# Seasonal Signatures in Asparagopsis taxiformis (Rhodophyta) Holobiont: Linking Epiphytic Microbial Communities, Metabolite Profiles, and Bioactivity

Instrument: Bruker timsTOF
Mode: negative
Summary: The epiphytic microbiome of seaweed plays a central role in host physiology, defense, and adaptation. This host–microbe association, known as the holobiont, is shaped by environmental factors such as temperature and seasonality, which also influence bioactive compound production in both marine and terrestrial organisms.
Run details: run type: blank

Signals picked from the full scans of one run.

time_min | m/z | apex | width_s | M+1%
6.32 | 241.217 | 1.3e3 | 10 | -
6.32 | 143.916 | 1.2e3 | 7 | -
6.37 | 246.931 | 1.4e3 | 8 | -
6.40 | 397.861 | 1.3e3 | 18 | -
6.42 | 556.799 | 1.4e3 | 14 | -
6.42 | 375.870 | 1.3e3 | 13 | -
6.42 | 384.876 | 1.3e3 | 28 | -
6.46 | 294.180 | 1.2e3 | 6 | -
6.47 | 540.815 | 1.5e3 | 84 | -
6.53 | 390.832 | 1.3e3 | 54 | -
6.62 | 272.884 | 1.4e3 | 49 | -
6.62 | 580.813 | 1.4e3 | 16 | -
6.62 | 236.106 | 1.4e3 | 32 | -
6.65 | 456.804 | 1.1e3 | 15 | -
6.67 | 410.825 | 1.0e3 | 12 | -
6.70 | 180.927 | 1.4e3 | 21 | -
6.70 | 144.965 | 1.3e3 | 17 | -
6.81 | 255.233 | 1.3e3 | 6 | -
6.83 | 556.797 | 1.4e3 | 17 | -
6.90 | 144.965 | 1.4e3 | 8 | -
7.01 | 364.876 | 1.4e3 | 7 | -
7.12 | 144.965 | 1.3e3 | 29 | -
7.13 | 359.263 | 1.4e3 | 14 | -
7.24 | 367.883 | 1.4e3 | 12 | -
7.31 | 350.840 | 1.4e3 | 16 | -
7.33 | 299.259 | 1.5e3 | 7 | -
7.35 | 474.848 | 1.1e3 | 9 | -
7.40 | 248.896 | 1.4e3 | 26 | -
7.42 | 368.884 | 1.4e3 | 65 | -
7.44 | 718.316 | 1.1e3 | 12 | -
7.58 | 261.060 | 1.4e3 | 30 | -
7.58 | 156.955 | 1.3e3 | 7 | -
7.79 | 367.163 | 1.5e3 | 4 | -
7.80 | 405.157 | 1.2e3 | 11 | -
7.84 | 434.856 | 1.5e3 | 15 | -
7.84 | 475.179 | 1.3e3 | 14 | -
7.92 | 310.935 | 1.1e3 | 12 | -
7.93 | 367.166 | 1.4e3 | 4 | -
8.03 | 383.175 | 1.4e3 | 8 | -
8.10 | 144.965 | 1.3e3 | 32 | -
8.11 | 240.080 | 1.1e3 | 6 | -
8.13 | 419.152 | 1.2e3 | 14 | -
8.15 | 327.291 | 1.6e3 | 7 | -
8.20 | 119.947 | 1.4e3 | 34 | -
8.20 | 641.176 | 1.3e3 | 11 | -
8.22 | 490.271 | 1.1e3 | 13 | -
8.30 | 593.171 | 1.2e3 | 15 | -
8.32 | 470.242 | 1.5e3 | 41 | -
8.40 | 327.273 | 1.3e3 | 14 | -
8.52 | 136.892 | 1.2e3 | 14 | -
8.61 | 116.962 | 1.2e3 | 14 | -
8.73 | 363.156 | 1.3e3 | 17 | -
8.76 | 443.142 | 1.2e3 | 17 | -
8.83 | 517.291 | 1.4e3 | 26 | -
8.83 | 525.187 | 1.4e3 | 11 | -
8.86 | 236.106 | 1.4e3 | 20 | -
8.88 | 678.278 | 1.4e3 | 28 | -
8.88 | 702.330 | 1.1e3 | 15 | -
8.93 | 297.244 | 1.6e3 | 57 | -
9.04 | 489.193 | 1.3e3 | 16 | -
9.04 | 161.100 | 1.2e3 | 11 | -
9.06 | 174.887 | 1.5e3 | 43 | -
9.09 | 356.326 | 1.2e3 | 19 | -
9.11 | 858.666 | 1.3e3 | 12 | -
9.16 | 339.206 | 1.4e3 | 7 | -
9.19 | 357.320 | 1.5e3 | 41 | -
9.32 | 294.180 | 1.2e3 | 24 | -
9.47 | 572.481 | 1.4e3 | 11 | -
9.50 | 717.473 | 1.5e3 | 33 | -
9.50 | 443.142 | 1.5e3 | 30 | -
9.66 | 723.497 | 1.3e3 | 23 | -
9.72 | 456.271 | 1.3e3 | 9 | -
9.72 | 565.247 | 1.3e3 | 19 | -
9.75 | 365.218 | 1.1e3 | 19 | -
9.88 | 429.213 | 1.4e3 | 23 | -
9.94 | 236.106 | 1.2e3 | 13 | -
9.94 | 811.513 | 1.2e3 | 32 | -
10.13 | 495.318 | 1.2e3 | 21 | -
10.16 | 466.310 | 1.4e3 | 30 | -
10.16 | 218.831 | 1.4e3 | 66 | -
10.29 | 639.520 | 1.3e3 | 19 | -
10.32 | 556.302 | 1.5e3 | 11 | -
10.32 | 679.275 | 1.3e3 | 45 | -
10.35 | 769.486 | 1.3e3 | 68 | -
10.35 | 822.546 | 1.2e3 | 9 | -
10.41 | 429.214 | 1.6e3 | 28 | -
10.41 | 489.381 | 1.3e3 | 38 | -
10.51 | 347.298 | 1.4e3 | 26 | -
10.51 | 352.205 | 1.3e3 | 11 | -
10.54 | 673.504 | 1.3e3 | 23 | -
10.57 | 607.455 | 1.4e3 | 13 | -
10.63 | 468.234 | 1.5e3 | 65 | -
10.63 | 978.644 | 1.5e3 | 9 | -
10.66 | 688.993 | 1.2e3 | 13 | -
10.70 | 523.338 | 1.5e3 | 41 | -
10.73 | 702.921 | 1.6e3 | 28 | -
10.73 | 702.177 | 1.3e3 | 9 | -
10.76 | 719.812 | 1.5e3 | 9 | -
10.76 | 702.890 | 1.4e3 | 18 | -
10.76 | 703.087 | 1.4e3 | 21 | -
10.76 | 703.457 | 1.4e3 | 17 | -
10.76 | 705.475 | 1.4e3 | 9 | -
10.76 | 864.522 | 1.3e3 | 22 | -
10.76 | 179.038 | 1.3e3 | 24 | -
10.76 | 702.214 | 1.2e3 | 13 | -
10.79 | 645.513 | 1.5e3 | 60 | -
10.79 | 702.991 | 1.5e3 | 21 | -
10.79 | 719.165 | 1.5e3 | 11 | -
10.79 | 702.848 | 1.4e3 | 9 | 99
10.79 | 539.391 | 1.4e3 | 35 | -
10.79 | 718.795 | 1.4e3 | 8 | -
10.79 | 197.902 | 1.3e3 | 11 | -
10.79 | 526.313 | 1.2e3 | 44 | -
10.79 | 688.787 | 1.2e3 | 18 | -
10.82 | 702.948 | 1.6e3 | 24 | 81
10.82 | 680.619 | 1.5e3 | 23 | -
10.82 | 601.355 | 1.5e3 | 47 | -
10.82 | 703.336 | 1.4e3 | 11 | -
10.82 | 171.139 | 1.4e3 | 28 | -
10.82 | 703.022 | 1.3e3 | 24 | -
10.82 | 702.813 | 1.3e3 | 20 | -
10.82 | 688.352 | 1.3e3 | 24 | -
10.82 | 688.462 | 1.3e3 | 37 | -
10.82 | 834.678 | 1.2e3 | 12 | -
10.85 | 774.636 | 1.5e3 | 37 | -
10.85 | 756.530 | 1.4e3 | 35 | -
10.85 | 702.408 | 1.3e3 | 16 | -
10.88 | 404.328 | 1.5e3 | 28 | -
10.88 | 725.456 | 1.4e3 | 66 | -
10.88 | 339.236 | 1.3e3 | 21 | -
10.88 | 703.157 | 1.2e3 | 21 | -
10.92 | 123.902 | 1.5e3 | 42 | -
10.92 | 308.197 | 1.4e3 | 26 | -
10.92 | 789.672 | 1.3e3 | 9 | -
10.92 | 947.777 | 1.2e3 | 28 | -
10.92 | 702.380 | 1.1e3 | 16 | -
10.95 | 688.927 | 1.2e3 | 18 | -
10.97 | 702.420 | 1.4e3 | 23 | -
11.00 | 688.829 | 1.2e3 | 14 | -
11.02 | 606.449 | 1.6e3 | 38 | -
11.02 | 487.401 | 1.5e3 | 37 | -
11.02 | 565.439 | 1.4e3 | 15 | -
11.02 | 702.999 | 1.1e3 | 11 | -
11.02 | 688.798 | 1.1e3 | 14 | 109
11.04 | 538.397 | 1.5e3 | 25 | -
11.04 | 198.840 | 1.4e3 | 21 | -
11.04 | 218.831 | 1.4e3 | 13 | -
11.04 | 703.058 | 1.3e3 | 11 | -
11.06 | 325.185 | 1.6e3 | 58 | -
11.06 | 657.335 | 1.5e3 | 35 | -
11.06 | 297.244 | 1.4e3 | 11 | -
11.06 | 775.473 | 1.1e3 | 7 | -
11.09 | 359.262 | 1.5e3 | 40 | -
11.09 | 132.923 | 1.4e3 | 28 | -
11.09 | 688.960 | 1.3e3 | 12 | -
11.09 | 197.902 | 1.2e3 | 16 | -
11.11 | 320.999 | 1.6e3 | 9 | -
11.11 | 691.522 | 1.6e3 | 52 | -
11.11 | 302.987 | 1.3e3 | 7 | -
11.11 | 777.471 | 1.3e3 | 8 | -
11.11 | 688.881 | 1.3e3 | 36 | -
11.13 | 277.183 | 1.2e3 | 20 | -
11.13 | 703.169 | 1.1e3 | 10 | -
11.15 | 699.521 | 1.5e3 | 8 | -
11.15 | 689.077 | 1.2e3 | 16 | -
11.15 | 688.852 | 1.2e3 | 13 | -
11.19 | 753.549 | 1.5e3 | 18 | -
11.32 | 696.452 | 1.1e3 | 5 | -
11.43 | 197.902 | 1.6e3 | 19 | -
11.48 | 605.479 | 1.4e3 | 16 | -
11.54 | 791.528 | 1.5e3 | 10 | -
11.54 | 652.563 | 1.3e3 | 8 | -
11.61 | 239.912 | 1.5e3 | 17 | -
11.61 | 232.846 | 1.3e3 | 8 | -
11.63 | 150.887 | 1.2e3 | 12 | -
11.63 | 369.337 | 1.1e3 | 10 | -
11.66 | 120.923 | 1.5e3 | 7 | -
11.66 | 257.847 | 1.5e3 | 14 | -
11.66 | 589.160 | 1.3e3 | 11 | -
11.68 | 262.888 | 1.6e3 | 8 | -
11.68 | 362.836 | 1.4e3 | 7 | -
11.68 | 440.814 | 1.4e3 | 10 | -
11.68 | 305.032 | 1.3e3 | 7 | -
11.70 | 691.287 | 1.6e3 | 20 | -
11.70 | 256.869 | 1.3e3 | 11 | -
11.77 | 378.796 | 1.5e3 | 5 | -
11.80 | 197.902 | 1.5e3 | 6 | -
11.80 | 724.495 | 1.3e3 | 13 | -
11.86 | 353.857 | 1.3e3 | 5 | -
11.87 | 304.859 | 1.2e3 | 6 | -
11.93 | 408.799 | 1.5e3 | 16 | -
11.95 | 119.947 | 1.5e3 | 10 | -
11.95 | 288.889 | 1.3e3 | 7 | -
12.00 | 260.850 | 1.3e3 | 14 | -
12.02 | 498.820 | 1.2e3 | 16 | -
12.04 | 158.893 | 1.5e3 | 11 | -
12.04 | 161.894 | 1.3e3 | 11 | -
12.10 | 164.896 | 1.5e3 | 12 | -
12.10 | 368.884 | 1.3e3 | 6 | -
12.12 | 245.876 | 1.5e3 | 19 | -
12.16 | 339.004 | 1.3e3 | 20 | -
12.16 | 579.813 | 1.3e3 | 12 | -
12.24 | 602.762 | 1.5e3 | 6 | -
12.26 | 540.821 | 1.6e3 | 20 | -
12.26 | 668.733 | 1.6e3 | 12 | -
12.28 | 482.872 | 1.4e3 | 22 | -
12.28 | 417.863 | 1.2e3 | 16 | -
12.31 | 368.885 | 1.2e3 | 19 | -
12.33 | 474.849 | 1.4e3 | 26 | -
12.36 | 134.973 | 1.5e3 | 5 | -
12.40 | 184.968 | 1.4e3 | 23 | -
12.40 | 255.233 | 1.3e3 | 17 | -
12.40 | 274.882 | 1.1e3 | 11 | -
12.43 | 564.793 | 1.3e3 | 13 | -
12.50 | 476.838 | 1.3e3 | 12 | -
12.64 | 328.885 | 1.5e3 | 12 | -
12.67 | 304.902 | 1.3e3 | 13 | -
12.67 | 158.944 | 1.3e3 | 21 | -
12.74 | 330.880 | 1.6e3 | 33 | -
12.82 | 154.948 | 1.2e3 | 12 | -
12.98 | 158.943 | 1.4e3 | 17 | -
12.98 | 154.948 | 1.2e3 | 9 | -
13.00 | 134.973 | 1.3e3 | 17 | -
13.01 | 118.952 | 1.3e3 | 8 | -
13.08 | 255.233 | 1.5e3 | 56 | -
13.15 | 201.026 | 1.3e3 | 12 | -
13.42 | 500.816 | 1.4e3 | 18 | -
13.46 | 204.971 | 1.5e3 | 34 | -
13.53 | 310.936 | 1.3e3 | 30 | -
13.55 | 156.944 | 1.4e3 | 20 | -
13.57 | 546.827 | 1.2e3 | 7 | -
13.58 | 370.874 | 1.3e3 | 12 | -
13.58 | 246.943 | 1.2e3 | 10 | -
13.66 | 204.971 | 1.4e3 | 15 | -
13.68 | 166.958 | 1.4e3 | 30 | -
13.68 | 226.831 | 1.4e3 | 5 | -
13.70 | 472.989 | 1.6e3 | 5 | -
13.72 | 343.063 | 1.6e3 | 9 | -
13.72 | 447.009 | 1.6e3 | 8 | -
13.72 | 321.081 | 1.4e3 | 7 | -
13.82 | 288.888 | 1.6e3 | 47 | -
13.82 | 368.847 | 1.4e3 | 7 | -
13.86 | 237.100 | 1.5e3 | 8 | -
13.87 | 496.796 | 1.2e3 | 24 | -
13.93 | 300.842 | 1.3e3 | 13 | -
13.95 | 245.875 | 1.2e3 | 14 | -
13.97 | 260.849 | 1.4e3 | 12 | -
14.00 | 392.855 | 1.5e3 | 17 | -
14.00 | 171.139 | 1.4e3 | 5 | -
14.12 | 119.947 | 1.4e3 | 22 | -
14.23 | 359.262 | 1.2e3 | 10 | -
14.27 | 339.236 | 1.2e3 | 12 | -
14.33 | 221.067 | 1.6e3 | 39 | -
14.33 | 383.175 | 1.5e3 | 12 | -
14.33 | 116.962 | 1.1e3 | 9 | -
14.36 | 724.494 | 1.4e3 | 31 | -
14.38 | 489.269 | 1.4e3 | 27 | -
14.38 | 327.180 | 1.3e3 | 26 | -
14.40 | 534.355 | 1.4e3 | 21 | -
14.49 | 676.269 | 1.6e3 | 23 | -
14.50 | 299.044 | 1.4e3 | 32 | -
14.50 | 719.318 | 1.2e3 | 14 | -
14.50 | 653.459 | 1.1e3 | 7 | -
14.52 | 115.921 | 1.5e3 | 8 | -
14.52 | 587.339 | 1.5e3 | 19 | -
14.52 | 365.218 | 1.3e3 | 7 | -
14.54 | 535.407 | 1.4e3 | 10 | -
14.57 | 391.310 | 1.2e3 | 10 | -
14.64 | 158.939 | 1.4e3 | 13 | -
14.64 | 144.964 | 1.3e3 | 11 | -
14.68 | 238.912 | 1.2e3 | 9 | -
14.72 | 119.947 | 1.6e3 | 18 | -
14.75 | 469.238 | 1.6e3 | 41 | -
14.79 | 354.857 | 1.4e3 | 14 | -
14.91 | 473.179 | 1.3e3 | 4 | -
